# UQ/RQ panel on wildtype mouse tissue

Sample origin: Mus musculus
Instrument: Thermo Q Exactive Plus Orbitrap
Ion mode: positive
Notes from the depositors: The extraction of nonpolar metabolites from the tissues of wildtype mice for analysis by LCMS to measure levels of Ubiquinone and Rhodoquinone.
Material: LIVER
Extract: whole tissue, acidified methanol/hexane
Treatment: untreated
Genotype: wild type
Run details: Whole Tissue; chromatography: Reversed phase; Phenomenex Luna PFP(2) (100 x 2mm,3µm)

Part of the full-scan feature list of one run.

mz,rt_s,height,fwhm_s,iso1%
921.519,585,4.8e4,3,-
816.523,585,7.8e4,3,-
889.987,585,5.1e4,1,-
943.489,585,1.0e5,8,-
814.027,585,8.4e4,2,79
813.037,585,8.3e4,6,-
812.030,585,7.8e4,5,-
815.534,585,6.8e4,4,-
870.479,585,6.5e4,2,-
877.994,585,6.0e4,3,-
919.482,585,5.5e4,2,-
839.565,585,5.1e4,3,69
790.016,585,4.6e4,2,-
806.570,585,5.3e6,11,52
784.586,585,2.7e6,11,45
834.602,585,1.7e6,10,53
772.585,585,2.5e5,11,43
820.443,585,2.2e5,4,-
796.588,585,1.6e5,11,48
876.479,585,9.6e4,2,-
860.639,585,9.5e4,3,-
942.471,585,7.6e4,4,-
747.574,585,7.2e4,14,-
845.510,585,5.7e4,3,-
792.993,585,5.4e4,3,-
828.046,585,5.1e4,2,-
807.048,585,5.0e4,3,55
864.991,585,4.9e4,2,-
920.497,585,4.8e4,2,-
861.625,585,4.7e4,5,-
823.037,585,4.7e4,5,-
786.604,586,1.7e6,12,42
756.555,586,3.5e5,11,45
944.485,586,1.4e5,5,75
714.508,586,1.4e5,9,43
916.452,586,9.0e4,3,80
825.563,586,7.0e4,2,-
802.028,586,6.4e4,5,-
759.443,586,6.3e4,4,-
718.535,586,5.7e4,9,45
